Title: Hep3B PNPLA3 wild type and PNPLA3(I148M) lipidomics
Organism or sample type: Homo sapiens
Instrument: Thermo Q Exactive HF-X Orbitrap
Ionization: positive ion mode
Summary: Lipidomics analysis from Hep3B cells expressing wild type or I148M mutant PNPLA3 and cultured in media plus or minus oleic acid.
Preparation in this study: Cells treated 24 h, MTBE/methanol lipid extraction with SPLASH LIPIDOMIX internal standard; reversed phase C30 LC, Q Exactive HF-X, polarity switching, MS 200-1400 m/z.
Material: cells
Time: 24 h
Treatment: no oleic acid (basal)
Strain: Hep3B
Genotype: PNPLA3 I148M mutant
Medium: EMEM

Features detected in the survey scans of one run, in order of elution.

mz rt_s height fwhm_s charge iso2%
1507.1494 750 1.7e6 7 - -
1503.1225 750 1.6e6 7 - -
1477.1029 750 1.0e6 3 - -
1650.1604 751 1.6e6 7 - -
799.5426 751 1.2e6 8 - -
1596.1919 752 3.5e6 7 1 53
1530.1334 752 2.5e6 6 - -
1526.1156 754 3.1e6 7 1 -
761.7371 754 1.4e6 9 - -
302.7933 754 1.3e6 17 - -
652.5377 755 2.6e6 8 - -
1529.1330 755 2.4e6 13 - -
1151.8660 756 3.2e6 11 - -
767.7733 756 3.0e6 12 - -
1542.1429 756 2.5e6 15 - -
760.1813 756 3.4e6 8 - -
779.5583 756 2.7e6 12 2 -
1531.6504 756 2.4e6 13 1 -
762.6716 756 2.4e6 17 - -
761.9643 756 1.9e6 11 - -
760.1964 757 4.4e6 17 1 -
1578.1476 757 2.5e6 10 1 80
651.5351 758 4.5e6 8 - -
792.5205 758 1.9e6 7 - -
760.4566 759 4.5e6 9 - -
214.3743 759 4.2e6 10 - -
824.6160 759 4.0e6 20 1 -
1543.1468 759 3.1e6 16 - -
798.5398 759 2.9e6 23 - -
844.5372 759 1.4e6 7 - -
760.7352 760 4.4e6 10 - -
760.4109 760 3.6e6 17 - -
765.5988 760 1.6e6 17 - -
1533.1569 760 1.6e6 9 - -
755.4786 761 3.4e6 13 - -
692.5223 761 3.2e6 9 1 -
1544.6559 761 2.1e6 11 2 -
1152.3676 761 1.9e6 14 - -
302.7887 761 1.7e6 22 - -
800.6073 761 1.5e6 9 - -
771.5744 762 2.9e6 7 2 -
804.6217 762 1.3e6 14 - -
1544.1555 763 3.4e6 19 - -
809.5867 764 5.7e6 18 - -
883.6094 764 2.0e6 10 - -
1164.8729 764 1.8e6 10 2 -
786.1988 764 1.2e6 5 - -
860.6162 764 1.1e6 7 - -
1573.1976 765 5.6e6 14 - -
814.5592 765 3.3e6 15 1 -
760.4559 765 2.8e6 11 1 -
606.5536 765 2.5e6 7 - -
1568.1582 765 1.6e6 8 1 -
785.0839 765 1.6e6 7 - -
865.5779 765 1.3e6 5 - -
540.5342 765 1.2e6 6 - -
1177.8824 766 1.1e6 6 - -
882.6064 767 5.2e6 6 - -
786.5321 767 4.3e6 12 1 -
703.5739 767 1.5e6 10 - -
665.6557 767 1.1e6 6 - -
733.6134 767 9.8e5 4 - -
1436.0684 768 4.6e6 5 1 28
750.5435 768 3.7e6 8 1 -
740.5194 768 3.5e6 11 1 -
1574.2013 768 2.5e6 14 - -
1526.1143 768 1.2e6 10 - -
787.0010 768 1.1e6 9 - -
1572.1915 769 6.1e6 18 - -
1533.1560 769 1.7e6 9 - -
760.1848 769 1.6e6 8 - -
1000.8997 770 2.4e6 7 - -
760.9645 770 2.1e6 9 - -
246.1010 770 8.5e5 7 - -
683.6074 770 8.4e5 5 - -
839.6251 770 1.9e6 15 - -
799.5438 770 1.3e6 18 - -
824.5568 770 1.2e6 8 - -
1570.1790 771 4.7e6 11 - -
920.6221 771 1.8e6 6 - -
643.5654 771 1.6e6 6 - -
781.5566 771 1.1e6 7 - -
794.1029 771 1.0e6 8 - -
793.0860 772 2.4e6 14 - -
963.9054 773 6.6e6 6 1 -
766.5358 773 6.0e6 9 1 -
780.1939 773 2.4e6 15 - -
738.6529 773 1.4e6 6 - -
750.5258 773 1.3e6 5 - -
848.5573 773 8.9e5 6 - -
866.5889 774 4.2e6 9 1 -
1596.1931 774 3.7e6 10 1 -
1620.1951 774 1.1e6 7 1 -
832.5818 775 5.3e6 10 1 -
1571.1831 775 4.9e6 11 - -
214.3765 775 2.2e6 19 - -
1551.1220 775 1.7e6 17 - -
806.5676 775 1.6e6 17 - -
1535.0999 775 1.3e6 4 - -
864.5757 775 1.2e6 6 - -
227.0701 775 7.6e5 7 - -
537.5350 776 1.5e6 20 - -
803.8987 776 1.3e6 16 - -
810.5112 777 2.9e6 13 - -
817.3878 777 1.5e6 15 1 -
738.5438 777 1.4e6 6 - -
1604.1626 777 1.3e6 11 - -
202.6465 777 9.1e5 7 - -
1486.0846 778 2.9e6 12 1 -
1001.9061 778 2.0e6 8 - -
908.6216 778 1.7e6 10 - -
1503.1197 778 1.4e6 11 - -
1606.1725 778 9.1e5 14 - -
654.5519 778 8.3e5 4 - -
658.5099 778 1.2e6 5 - -
1005.8572 779 2.2e6 8 - -
667.6135 779 1.2e6 7 - -
1920.8800 780 3.9e6 4 1 -
1920.3759 780 3.6e6 4 1 -
631.5653 780 1.7e6 10 - -
579.5345 780 1.7e6 8 - -
1565.1252 780 1.0e6 11 - -
836.6627 780 9.0e5 12 - -
763.3561 781 2.0e6 10 - -
768.1745 781 1.5e6 7 2 -
552.5347 781 8.7e5 8 - -
774.8145 782 4.8e6 8 - -
762.3676 782 4.8e6 8 - -
768.4467 782 2.4e6 9 2 -
775.8327 782 2.4e6 9 - -
1931.8762 782 2.4e6 7 - -
1006.8609 782 1.7e6 10 - -
1502.1154 782 1.3e6 10 - -
1516.1258 782 1.3e6 17 1 -
821.5890 782 1.3e6 11 - -
852.5072 782 9.7e5 13 - -
302.7918 782 9.3e5 16 - -
806.5058 783 2.3e6 8 1 -
1931.3784 783 2.2e6 7 1 57
1605.1647 783 1.4e6 15 - -
341.3048 783 1.3e6 10 - -
932.6200 783 1.1e6 3 - -
607.5566 784 1.5e6 12 - -
1547.6014 784 1.4e6 7 - -
965.9120 784 1.3e6 21 - -
1562.1155 785 4.6e6 12 1 65
540.5348 785 1.5e6 8 1 -
1550.1189 785 1.3e6 10 - -
1585.1204 785 1.4e6 3 - -
888.6473 785 1.3e6 28 - -
854.6378 785 6.7e5 5 - -
653.5497 786 3.4e6 7 1 -
828.5738 786 1.6e6 9 - -
663.4948 786 1.6e6 6 - -
667.5287 786 1.2e6 9 - -
740.5190 786 8.6e5 9 - -
1283.8202 786 8.1e5 9 1 -
1602.1458 786 6.4e5 4 - -
832.5821 787 5.9e6 13 1 -
799.5437 787 1.8e6 11 - -
689.5121 787 1.5e6 5 1 -
578.5225 787 1.3e6 6 - -
751.5936 787 1.0e6 20 - -
737.5805 787 9.8e5 26 - -
734.5295 787 7.4e5 7 - -
828.5065 787 6.6e5 18 - -
733.6210 788 5.5e6 11 1 -
339.2892 788 1.6e6 7 - -
680.4788 788 1.2e6 14 - -
705.4851 788 9.6e5 6 - -
615.4871 788 6.3e5 5 - -
468.3892 788 5.8e5 5 - -
815.6250 789 2.9e6 15 - -
889.6514 789 9.2e5 14 - -
1476.1084 789 8.8e5 6 - -
829.5780 789 7.7e5 9 - -
760.2040 789 6.7e5 6 - -
706.5382 790 2.1e6 44 - -
313.2734 790 1.6e6 16 - -
1548.1855 790 1.2e6 16 - -
1574.2016 790 1.0e6 18 - -
1450.0934 790 8.7e5 7 - -
1577.1427 790 8.5e5 16 - -
822.5953 790 5.6e5 11 - -
787.0192 791 5.8e5 5 - -
550.6282 792 3.2e6 11 1 -
786.5323 792 3.1e6 18 1 -
816.5751 792 2.5e6 31 1 -
812.5421 792 2.4e6 20 1 -
760.6663 792 2.2e6 14 - -
805.5778 792 1.3e6 11 - -
1599.2135 792 7.1e5 4 - -
800.5447 792 6.2e5 6 - -
787.5183 792 1.6e6 19 - -
1514.1112 792 1.1e6 8 1 -
796.0759 792 6.9e5 11 - -
781.1805 792 6.7e5 19 - -
760.6481 793 1.5e6 10 - -
1553.1323 793 1.1e6 11 - -
1335.8515 793 1.1e6 6 - -
1534.0968 793 1.1e6 10 1 -
1576.1407 793 1.0e6 12 - -
786.1983 793 7.9e5 8 - -
815.5615 793 6.1e5 18 - -
719.5746 793 5.1e5 6 - -
1531.1507 794 5.1e6 7 1 21
786.6673 794 2.6e6 13 1 -
1504.1317 794 2.6e6 10 1 -
1357.8337 794 5.7e5 3 - -
1542.1431 794 5.1e5 15 - -
1488.1004 795 3.8e6 6 1 55
790.6105 795 1.8e6 16 - -
282.2789 795 9.1e5 26 - -
1510.0816 795 7.0e5 3 - -
1518.1480 795 6.6e5 8 1 -
1526.1169 795 5.5e5 4 1 -
786.6859 796 3.5e6 21 1 -
752.5591 796 1.3e6 9 1 -
566.5498 796 9.8e5 8 1 -
1552.1287 796 8.2e5 17 - -
826.5584 796 7.2e5 20 - -
785.0855 796 6.9e5 17 - -
786.9912 796 6.8e5 6 - -
738.6496 796 4.8e5 7 - -
809.6499 797 2.7e6 15 1 22
1148.7666 797 2.0e6 6 1 -
1506.1371 797 1.2e6 12 - -
804.5739 797 1.2e6 14 - -
782.5054 797 6.1e5 8 - -
1594.1750 797 5.5e5 10 - -
805.6258 797 4.8e5 10 - -
787.5353 798 1.0e6 8 - -
214.3686 798 1.0e6 5 - -
786.4412 798 7.0e5 5 - -
760.5034 799 1.4e6 14 1 -
876.5696 799 1.1e6 13 - -
788.5204 799 8.9e5 10 - -
704.5781 799 5.1e5 31 - -
824.5565 799 2.9e6 23 1 -
840.5742 799 2.1e6 10 1 -
809.0829 799 9.0e5 8 - -
794.1059 799 6.0e5 18 - -
341.3051 800 9.6e5 9 - -
908.6216 801 6.2e6 5 1 14
631.5657 801 5.5e6 6 1 14
818.6056 801 2.8e6 16 1 -
891.5960 801 1.8e6 6 1 25
830.6381 802 1.8e6 20 1 -
804.6207 802 1.2e6 23 - -
944.5580 802 8.2e5 15 1 -
913.5778 802 7.4e5 6 - -
799.6032 803 2.4e6 19 - -
771.6367 803 9.1e5 19 - -
802.5749 803 5.9e5 10 - -
829.6785 803 5.5e5 14 1 -
412.7773 804 5.4e5 12 - -
798.5408 805 2.2e6 12 - -
741.5424 805 5.6e5 5 1 -
798.5972 806 4.9e6 32 - -
1106.7553 806 1.3e6 6 1 -
1006.8605 806 9.3e5 65 - -
1323.0426 806 9.0e5 6 1 -
877.5724 806 6.1e5 11 - -
767.6022 806 5.1e5 13 - -
739.5734 806 5.0e5 14 - -
658.5100 807 1.6e6 387 - -
1349.0582 807 1.3e6 9 1 40
1326.8630 807 6.7e5 6 1 -
713.6555 807 6.2e5 23 - -
762.5276 807 4.8e5 10 - -
745.6213 807 5.8e6 17 1 13
1103.9395 807 4.1e6 5 1 28
806.5683 807 3.0e6 9 1 -
558.5091 807 2.8e6 6 1 -
579.4382 807 2.6e6 5 1 -
686.5744 807 1.7e6 7 - -
523.4723 807 1.7e6 6 1 -
285.2422 807 1.5e6 8 1 -
1309.8359 807 1.5e6 7 1 30
691.5271 807 1.3e6 5 - -
876.6466 807 6.3e5 21 - -
1331.8174 807 5.8e5 5 - -
703.6547 808 7.2e5 20 - -
541.4503 808 5.1e5 61 - -
1129.9549 809 2.6e6 6 1 31
779.5735 809 9.5e5 14 - -
849.6199 809 6.9e5 14 - -
1337.0594 810 5.4e5 4 - -
1098.7707 810 5.2e5 6 - -
1080.7401 812 4.5e6 7 1 19
848.6166 812 1.2e6 14 - -
1102.7225 812 9.1e5 7 1 -
760.6668 812 8.9e5 5 - -
606.4572 812 8.2e5 10 - -
1155.9710 813 2.2e6 8 1 32
1097.7679 813 7.4e5 8 - -
1375.0741 813 6.4e5 21 - -
846.5992 813 5.5e5 15 - -
655.4695 814 5.2e6 7 1 16
584.5246 814 4.6e6 9 1 11
617.5142 814 2.0e6 6 1 -
549.4876 814 1.7e6 9 1 -
1205.9868 814 1.6e6 7 1 56
1256.0037 814 6.1e5 5 1 -
208.0393 814 5.3e5 56 - -
862.6311 815 5.1e6 14 1 -
313.2735 815 4.6e6 7 1 -
605.4542 815 2.1e6 12 - -
361.2734 815 1.3e6 6 - -
707.5408 815 1.1e6 20 1 -
287.2365 815 7.7e5 5 - -
838.5592 815 5.3e5 28 1 -
681.4849 816 5.1e6 10 1 17
643.5290 816 2.1e6 9 1 -
311.2578 816 2.1e6 12 1 -
1232.0022 816 2.0e6 7 1 32
1534.1757 816 6.3e5 16 1 -
1425.0896 816 5.8e5 9 1 -
1518.1458 816 5.8e5 11 1 -
1282.0195 816 5.2e5 6 1 -
758.6096 816 5.0e5 5 - -
339.2892 817 3.0e6 11 1 -
780.5508 817 1.6e6 31 1 -
1181.9859 817 1.5e6 13 1 41
934.6373 817 1.4e6 6 1 -
851.6339 817 1.3e6 29 1 -
1364.0773 817 9.1e5 12 - -
1258.0168 817 8.8e5 7 1 -
1413.0886 817 6.5e5 8 1 -
1560.1966 817 5.7e5 16 1 -
615.4958 817 5.1e6 8 - -
610.5404 817 4.0e6 9 - -
524.5400 817 3.7e6 7 1 8
631.4697 817 1.8e6 8 1 -
858.5976 817 9.4e5 17 - -
1439.1023 817 8.4e5 6 1 -
617.5499 817 7.0e5 11 1 -
1401.0872 817 6.5e5 13 1 -
782.6072 817 4.9e5 14 - -
546.5219 817 4.8e5 6 - -
629.5500 818 4.9e6 8 1 -
792.5509 818 4.1e6 9 1 -
797.6525 818 2.7e6 13 1 -
1132.7720 818 1.8e6 7 1 -
1544.1643 818 1.2e6 9 1 -
575.5026 818 9.6e5 8 1 -
1502.1182 818 9.3e5 6 1 62
768.3340 818 9.1e5 8 1 -
780.9427 818 8.9e5 14 - -
653.5496 818 8.0e5 6 1 -
778.6127 818 7.8e5 14 - -
1531.1497 818 6.4e5 10 - -
1376.0771 818 5.6e5 20 - -
819.4299 818 5.6e5 13 - -
740.5567 818 5.3e5 17 - -
813.5663 818 5.1e5 15 - -
702.5424 819 4.9e6 11 1 15
591.5342 819 2.7e6 9 1 -
1389.0894 819 7.3e5 14 1 -
1564.1311 819 6.8e5 5 - -
1582.1754 819 6.7e5 8 1 -
1557.1658 819 5.9e5 9 - -
805.8865 819 5.5e5 13 - -
1149.7976 819 5.3e5 4 - -
754.5351 820 2.2e6 10 1 -
861.6171 820 2.0e6 18 - -
1540.1325 820 1.1e6 6 1 68
1570.1758 820 7.5e5 13 1 -
812.6848 820 6.1e5 5 - -
819.6406 820 6.1e5 17 - -
822.6346 820 5.4e5 16 - -
766.5709 821 1.0e6 15 - -
1427.1002 821 6.8e5 14 1 -
1506.1438 821 6.5e5 9 1 -
774.4935 821 5.3e5 11 2 -
876.5834 821 5.2e5 14 - -
230.1237 821 4.9e5 27 - -
808.5212 821 4.9e5 7 - -
777.6098 822 5.0e6 22 - -
686.5729 822 3.3e6 7 1 15
770.6036 822 2.5e6 20 - -
850.6315 822 2.1e6 33 - -
859.6021 822 5.3e5 14 - -
914.6632 822 5.1e5 16 - -
813.7090 822 5.0e5 11 - -
728.5589 823 3.6e6 11 1 -
691.5267 823 2.3e6 8 1 -
1363.0739 823 1.2e6 13 - -
775.5199 823 6.4e5 5 - -
669.5457 823 5.9e5 7 - -
818.5678 823 5.2e5 17 - -
864.5708 823 5.1e5 25 1 -
708.5063 823 4.9e5 8 - -
860.6136 824 3.5e6 17 - -
850.5716 824 1.1e6 14 1 -
796.6177 824 1.0e6 28 - -
818.6396 824 8.3e5 19 - -
214.3675 824 6.8e5 12 - -
830.5915 824 6.7e5 6 - -
723.5103 824 6.1e5 69 - -
